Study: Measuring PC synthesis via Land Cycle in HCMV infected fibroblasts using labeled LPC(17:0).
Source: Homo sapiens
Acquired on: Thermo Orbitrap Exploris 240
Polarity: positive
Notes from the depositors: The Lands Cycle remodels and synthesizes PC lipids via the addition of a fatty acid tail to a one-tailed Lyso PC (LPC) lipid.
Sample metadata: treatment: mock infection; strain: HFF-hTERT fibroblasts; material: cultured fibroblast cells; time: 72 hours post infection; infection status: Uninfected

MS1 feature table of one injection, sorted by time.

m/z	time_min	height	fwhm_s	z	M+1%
361.222	3.30	2.2e5	27	1	23
532.384	3.33	1.4e5	26	1	38
488.358	3.34	7.4e4	27	1	30
417.336	3.34	4.9e4	25	-	-
444.332	3.40	6.7e4	18	-	-
400.306	3.48	1.5e5	35	1	23
383.279	3.55	5.9e4	21	-	-
273.091	3.56	9.8e4	27	-	-
876.134	3.59	1.4e5	24	1	60
356.280	3.59	7.5e4	36	1	33
872.275	3.59	6.2e4	32	-	-
852.116	3.59	5.8e4	8	-	-
849.115	3.62	3.1e5	16	1	46
859.144	3.62	1.8e5	38	1	51
868.280	3.63	7.0e4	21	-	-
769.175	3.64	3.8e5	32	1	49
790.213	3.64	9.0e4	21	-	-
911.086	3.64	7.9e4	11	-	-
371.163	3.64	5.4e4	21	-	-
809.138	3.67	5.5e4	24	-	-
789.211	3.68	4.1e5	38	-	-
871.299	3.68	2.0e5	39	1	30
856.280	3.68	7.2e4	40	1	71
771.181	3.70	5.7e4	15	-	-
273.221	3.70	5.4e4	25	-	-
843.099	3.70	5.2e4	20	-	-
853.128	3.71	1.1e5	38	1	58
1219.269	3.81	1.6e5	32	1	67
1041.158	3.82	2.1e5	39	-	-
1258.340	3.82	6.9e4	78	-	-
404.236	3.92	7.8e4	24	-	-
361.222	3.93	7.1e4	21	-	-
891.730	3.94	8.0e4	30	-	-
403.233	3.96	2.8e5	23	-	-
1221.275	3.97	5.2e4	40	-	-
813.213	3.99	6.5e4	10	-	-
494.324	4.00	1.1e5	39	-	-
921.115	4.00	8.6e4	37	-	-
330.337	4.01	7.4e4	29	-	-
870.296	4.04	3.6e5	40	-	-
504.353	4.04	8.7e4	22	-	-
329.159	4.05	1.0e5	22	-	-
491.374	4.07	5.1e4	17	-	-
425.215	4.08	2.8e5	23	1	22
1052.190	4.12	6.5e4	28	-	-
302.305	4.14	9.0e4	28	-	-
891.228	4.14	6.5e4	34	1	77
1062.338	4.15	2.5e5	16	1	63
1042.162	4.15	1.3e5	36	1	60
1009.764	4.15	6.5e4	7	-	-
1068.178	4.16	1.5e5	26	1	56
1048.322	4.16	5.6e4	16	-	-
999.173	4.18	4.1e5	15	1	58
522.319	4.18	1.3e5	21	1	29
1045.170	4.18	1.2e5	15	1	64
544.340	4.18	1.1e5	21	-	-
1051.187	4.19	1.4e5	16	-	-
548.275	4.19	1.4e5	25	-	-
503.296	4.19	1.3e5	22	-	-
961.217	4.19	8.2e4	14	1	75
713.198	4.19	6.0e4	8	-	-
1053.193	4.19	5.1e4	9	-	-
361.274	4.20	1.2e5	25	-	-
987.248	4.20	1.1e5	11	1	58
385.274	4.20	9.6e4	22	1	35
742.213	4.20	5.8e4	34	-	-
1237.212	4.22	1.1e5	11	-	-
712.194	4.22	9.1e4	12	2	63
1009.262	4.22	6.6e4	13	-	-
464.264	4.22	6.0e4	49	-	-
734.709	4.22	5.0e4	20	-	-
546.257	4.23	1.5e5	17	1	26
1234.205	4.23	1.1e5	15	-	-
385.178	4.23	5.5e4	21	-	-
732.546	4.23	5.4e4	20	-	-
1406.356	4.25	5.3e5	14	1	78
526.293	4.25	3.2e5	22	1	28
1254.381	4.25	1.9e5	7	1	68
1411.311	4.25	1.1e5	10	1	89
987.751	4.25	7.2e4	9	2	89
1064.344	4.25	6.8e4	12	-	-
502.293	4.26	4.7e5	24	-	-
828.249	4.26	4.6e5	13	1	49
986.208	4.26	2.6e5	16	-	-
1191.216	4.26	2.0e5	13	1	78
1260.221	4.26	8.8e4	14	-	-
570.257	4.26	6.9e4	22	-	-
524.275	4.27	2.7e5	24	1	29
1233.201	4.27	1.8e5	12	-	-
466.293	4.27	1.3e5	18	1	27
372.159	4.27	1.0e5	15	-	-
1235.202	4.27	8.6e4	10	1	56
1238.217	4.27	7.7e4	13	-	-
549.278	4.27	4.9e4	24	-	-
412.342	4.29	1.1e5	21	-	-
520.340	4.29	5.4e4	22	-	-
520.395	4.29	5.0e4	7	-	-
1113.158	4.29	4.9e4	31	-	-
833.204	4.30	1.7e5	13	1	50
529.312	4.30	6.9e4	17	-	-
596.335	4.30	5.6e4	15	-	-
390.170	4.30	5.6e4	14	-	-
389.269	4.31	9.1e4	16	1	36
1064.317	4.31	7.7e4	12	1	71
1243.230	4.31	7.3e4	12	1	89
606.377	4.31	7.1e4	44	-	-
1261.224	4.31	6.7e4	15	1	52
987.211	4.31	6.6e4	15	-	-
572.335	4.33	2.1e5	17	1	30
574.252	4.33	1.1e5	16	-	-
490.293	4.33	1.0e5	21	-	-
488.275	4.33	8.6e4	19	-	-
600.468	4.33	7.9e4	11	-	-
510.257	4.33	5.0e4	21	-	-
508.340	4.34	4.2e5	23	-	-
316.321	4.34	1.1e5	16	-	-
311.179	4.34	1.1e5	16	-	-
644.494	4.34	5.8e4	12	-	-
296.295	4.34	5.3e4	15	-	-
1083.772	4.34	5.3e4	4	2	84
554.288	4.36	2.1e5	16	1	36
552.270	4.36	1.8e5	17	-	-
513.371	4.36	1.6e5	18	-	-
678.254	4.36	1.3e5	14	1	43
556.442	4.36	7.6e4	14	-	-
400.342	4.36	7.0e4	16	-	-
530.288	4.37	3.5e5	16	-	-
273.091	4.37	2.7e5	16	1	20
808.215	4.37	1.5e5	14	2	110
512.275	4.37	7.1e4	18	-	-
830.730	4.37	5.5e4	14	-	-
518.288	4.38	8.7e4	14	-	-
548.335	4.38	8.1e4	13	1	24
576.270	4.38	8.0e4	16	1	46
528.308	4.40	1.6e5	16	-	-
512.416	4.40	6.7e4	14	-	-
598.252	4.40	5.1e4	13	-	-
553.273	4.40	5.1e4	16	-	-
315.174	4.41	5.6e5	13	1	27
531.291	4.41	1.0e5	16	-	-
228.232	4.42	3.0e5	19	1	16
509.343	4.42	1.0e5	28	-	-
514.375	4.42	5.2e4	18	-	-
536.335	4.44	1.9e5	16	-	-
550.290	4.44	8.7e4	19	1	32
809.219	4.44	8.6e4	10	-	-
387.289	4.44	6.8e4	17	1	33
1598.399	4.45	9.0e4	9	1	95
346.331	4.47	5.2e4	17	-	-
896.463	4.49	1.5e5	8	1	46
402.394	4.49	1.1e5	13	-	-
625.423	4.49	6.1e4	20	-	-
620.392	4.51	1.9e5	29	-	-
537.338	4.51	6.0e4	16	-	-
494.288	4.52	7.9e4	15	-	-
424.363	4.52	5.7e4	14	-	-
516.270	4.52	5.3e4	13	-	-
828.249	4.53	6.3e5	11	1	46
833.204	4.53	3.3e5	10	1	46
325.235	4.53	1.5e5	13	-	-
594.377	4.53	7.3e4	15	1	33
580.361	4.53	5.2e4	16	-	-
285.242	4.55	1.3e5	12	-	-
336.326	4.55	9.2e4	14	-	-
505.312	4.55	7.0e4	12	-	-
696.444	4.55	6.0e4	17	-	-
1367.285	4.56	6.3e5	15	1	78
496.340	4.56	5.6e5	15	-	-
648.423	4.56	2.1e5	26	1	39
621.395	4.56	6.5e4	32	-	-
548.272	4.57	1.1e5	10	1	19
426.358	4.57	9.3e4	14	-	-
556.303	4.57	8.7e4	13	1	41
830.255	4.57	8.5e4	12	1	26
319.284	4.57	6.4e4	11	-	-
904.236	4.59	1.2e5	6	2	98
363.289	4.59	8.1e4	12	-	-
598.350	4.59	5.0e4	12	1	30
358.368	4.60	2.9e5	12	1	30
504.308	4.60	2.3e5	13	-	-
497.343	4.60	1.3e5	19	-	-
570.457	4.60	8.9e4	29	1	46
253.068	4.60	7.8e4	12	-	-
501.371	4.60	7.8e4	14	1	40
240.060	4.60	5.7e4	12	-	-
1554.372	4.62	4.2e5	15	-	-
524.335	4.62	2.6e5	12	1	24
1556.379	4.62	1.9e5	15	-	-
546.355	4.62	8.3e4	14	-	-
480.308	4.63	3.2e5	13	1	27
883.226	4.63	6.9e4	12	-	-
270.099	4.63	5.8e4	8	-	-
377.326	4.63	4.9e4	22	-	-
213.037	4.64	4.5e5	12	1	14
608.392	4.64	2.5e5	14	1	35
225.037	4.64	1.5e5	12	-	-
339.289	4.64	1.3e5	12	-	-
438.379	4.64	9.0e4	30	-	-
239.052	4.64	6.8e4	11	-	-
212.029	4.64	5.7e4	7	-	-
